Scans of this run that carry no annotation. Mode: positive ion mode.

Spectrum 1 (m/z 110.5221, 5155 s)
mass/charge;I(rel)
88.0046;9999
87.0044;4807
77.9992;2424
97.0098;1605
78.9993;1328
79.0183;1050
56.9655;970
69.0453;851
60.0450;636
83.0608;451

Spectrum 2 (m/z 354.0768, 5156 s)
mass/charge;I(rel)
354.0766;9999
132.9870;9149
244.0784;3479
336.0649;2832
104.9924;2507
62.9823;1526
216.0235;1406
146.0188;1150
226.0683;1057
104.0084;965
172.0343;405
72.0810;375

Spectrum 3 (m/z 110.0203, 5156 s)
mass/charge;I(rel)
87.0044;9999
77.9992;5180
69.0453;1208
110.0201;622
96.0096;502

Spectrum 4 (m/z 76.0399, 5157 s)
mass/charge;I(rel)
58.0658;9999
76.0398;9696
59.0372;8720
58.0294;1236

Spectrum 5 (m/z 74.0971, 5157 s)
mass/charge;I(rel)
74.0969;9999
56.0502;4023
57.0342;1528
57.0454;312

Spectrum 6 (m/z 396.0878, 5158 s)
mass/charge;I(rel)
336.0658;9999
396.0864;5180
104.9925;3615
216.0236;3474
62.9823;1710
104.0082;1157
132.9871;1125
172.0344;768
144.0397;765

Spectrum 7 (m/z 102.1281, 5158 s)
mass/charge;I(rel)
56.9654;9999
70.0131;4399
79.0183;4233
102.1280;958
61.0079;801
88.0234;515

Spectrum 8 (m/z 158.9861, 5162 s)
mass/charge;I(rel)
97.9915;9999
117.9596;9555
58.9611;7431
116.0019;6777
76.9334;5288
90.9769;5102
136.0078;2417
115.0469;2307
56.9654;2232
134.0125;1927
117.9977;1843
139.0177;1753
94.9439;1351
76.9284;1291
135.9702;1189
158.9861;1034
106.0415;663
72.0813;621
64.9780;543
84.9600;465

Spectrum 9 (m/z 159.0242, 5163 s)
mass/charge;I(rel)
117.9595;9999
97.9915;8813
58.9611;6850
116.0019;6528
76.9334;6327
90.9769;4069
134.0123;1974
56.9654;1861
139.0175;1786
117.9975;1748
136.0080;1730
115.0467;1721
76.9284;1601
94.9439;1234
135.9704;1178
159.0244;785
106.0416;740
157.0284;660
72.0812;480

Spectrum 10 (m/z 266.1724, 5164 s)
mass/charge;I(rel)
266.1713;9999
56.9654;1741
243.0899;1645
243.0529;1210
64.9780;594
134.0333;586
98.9763;392
225.2619;346
225.0797;334
199.0633;323
58.9612;289
201.1774;279
60.0738;236

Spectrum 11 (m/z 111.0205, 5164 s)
mass/charge;I(rel)
88.0046;9999
97.0097;2219
78.9994;1565
56.9654;1344
60.0451;921
79.0182;827
70.0800;600

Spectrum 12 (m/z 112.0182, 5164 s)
mass/charge;I(rel)
89.0023;9999
95.0243;2430
98.0075;2142
69.0453;983
79.9970;906
70.0656;657
112.0178;599
88.0047;492
56.9654;434

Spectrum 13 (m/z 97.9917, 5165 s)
mass/charge;I(rel)
56.9654;9999
70.0656;499

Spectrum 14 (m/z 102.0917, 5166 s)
mass/charge;I(rel)
56.9654;9999
79.0183;4182
70.0131;3911
88.0234;1108
61.0079;605
102.0916;462

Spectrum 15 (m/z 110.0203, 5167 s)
mass/charge;I(rel)
87.0043;9999
77.9992;5244
69.0452;1026
110.0201;520
72.9376;416
96.0096;410

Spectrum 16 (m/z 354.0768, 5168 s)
mass/charge;I(rel)
354.0763;9999
132.9870;8993
244.0786;3376
104.9926;2737
336.0655;2356
62.9824;1780
216.0252;1317
146.0186;1095
104.0084;1088
226.0684;961
64.9779;396
72.0811;364

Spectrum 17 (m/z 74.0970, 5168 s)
mass/charge;I(rel)
74.0969;9999
56.0502;4404
57.0342;1759
57.0454;362

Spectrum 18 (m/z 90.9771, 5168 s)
mass/charge;I(rel)
73.0845;9999
76.9589;1623

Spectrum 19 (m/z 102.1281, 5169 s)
mass/charge;I(rel)
56.9654;9999
79.0183;4148
70.0131;4069
102.1278;998
88.0233;903
61.0079;895

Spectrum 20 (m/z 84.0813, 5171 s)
mass/charge;I(rel)
84.0811;9999
56.0501;2365
55.0549;195
67.0548;183
57.0534;168

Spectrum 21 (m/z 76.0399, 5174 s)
mass/charge;I(rel)
58.0658;9999
59.0372;9687
76.0398;8671
58.0294;1380

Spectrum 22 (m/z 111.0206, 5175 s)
mass/charge;I(rel)
88.0046;9999
97.0098;2298
78.9994;1477
56.9654;1197
79.0182;1010
60.0450;520

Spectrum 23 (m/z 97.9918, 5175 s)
mass/charge;I(rel)
56.9654;9999
70.0655;496

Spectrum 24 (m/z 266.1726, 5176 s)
mass/charge;I(rel)
266.1717;9999
56.9653;1633
243.0912;1190
243.0529;961
134.0320;525
199.0639;469
225.0777;352
98.9757;341
73.0372;332
225.0436;298
184.0090;280
141.0920;244
86.0729;239

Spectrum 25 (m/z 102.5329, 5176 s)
mass/charge;I(rel)
56.9654;9999
70.0131;4340
79.0183;3784
61.0078;1230
59.0609;501
88.0234;448

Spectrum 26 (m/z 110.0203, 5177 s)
mass/charge;I(rel)
87.0044;9999
77.9992;5883
69.0452;835
110.0203;488
96.0095;472
72.9376;405

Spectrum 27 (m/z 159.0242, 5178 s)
mass/charge;I(rel)
117.9595;9999
97.9916;9447
58.9611;6991
116.0019;6459
76.9334;5449
90.9770;4838
134.0123;2556
136.0080;2328
115.0470;1949
117.9976;1843
56.9655;1691
139.0178;1687
94.9438;1318
135.9706;1282
76.9284;1279
106.0415;887
159.0240;868
157.0281;673
84.9600;476
72.0812;451

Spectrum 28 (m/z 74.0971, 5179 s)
mass/charge;I(rel)
74.0969;9999
56.0502;4570
57.0342;1567
57.0454;343

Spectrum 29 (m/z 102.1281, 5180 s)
mass/charge;I(rel)
56.9654;9999
70.0131;4033
79.0183;3708
102.1279;981
88.0234;728
61.0079;673

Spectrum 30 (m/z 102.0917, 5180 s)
mass/charge;I(rel)
56.9655;9999
70.0131;4323
79.0183;3767
61.0081;835
88.0234;658
102.0915;505

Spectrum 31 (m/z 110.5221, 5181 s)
mass/charge;I(rel)
88.0046;9999
87.0044;5092
77.9992;2607
97.0098;1938
78.9994;1185
56.9655;1110
79.0183;970
69.0453;748
60.0450;641
83.0609;483

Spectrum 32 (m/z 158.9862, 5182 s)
mass/charge;I(rel)
117.9595;9999
97.9916;8036
58.9611;6552
116.0020;6484
76.9334;5331
90.9770;4731
136.0079;2649
134.0123;2262
115.0471;1892
56.9655;1753
117.9974;1522
139.0179;1473
76.9283;1346
158.9859;1288
94.9439;1263
135.9702;1257
106.0417;811
157.0283;502
64.9779;466

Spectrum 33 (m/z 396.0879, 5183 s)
mass/charge;I(rel)
336.0654;9999
396.0868;5610
216.0239;4692
104.9925;4050
62.9824;1584
144.0395;1197
104.0086;1189
132.9872;1142
172.0345;1091

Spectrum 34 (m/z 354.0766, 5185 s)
mass/charge;I(rel)
354.0763;9999
132.9870;7768
244.0784;3823
336.0653;2444
104.9926;1850
216.0236;1730
62.9823;1396
146.0186;1186
226.0686;1027
104.0085;360
72.0810;352

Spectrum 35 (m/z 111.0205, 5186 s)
mass/charge;I(rel)
88.0045;9999
97.0098;2369
78.9993;1625
56.9654;1369
79.0183;1178
60.0450;712

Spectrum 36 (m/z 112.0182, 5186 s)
mass/charge;I(rel)
89.0022;9999
98.0075;2664
95.0242;2569
69.0452;978
79.9969;906
112.0181;786
88.0045;581
70.0658;478
56.9654;452

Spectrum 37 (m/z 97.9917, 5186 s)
mass/charge;I(rel)
56.9654;9999
70.0656;517

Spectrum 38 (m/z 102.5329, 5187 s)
mass/charge;I(rel)
56.9654;9999
79.0182;4069
70.0131;3496
59.0609;714
61.0080;643

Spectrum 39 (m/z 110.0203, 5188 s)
mass/charge;I(rel)
87.0044;9999
77.9992;4841
69.0452;1069
72.9375;429
96.0096;426
110.0202;423

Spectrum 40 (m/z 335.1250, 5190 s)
mass/charge;I(rel)
335.1242;9999
266.9000;1518
56.9653;963
64.9780;839
164.9202;574
289.1718;431
241.1593;404
61.0685;382
77.9866;351

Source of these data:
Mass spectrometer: Q Exactive Plus
Study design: Large intestine from mice infected with Trypanosoma cruzi or uninfected, treated with carnitine, benznidazole or vehicle during acute Chagas disease. The study examines metabolic effects of treatment on the tissue.
Run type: blank
Title: acute stage Chagas disease carnitine treatment, large intestine (negative mode)
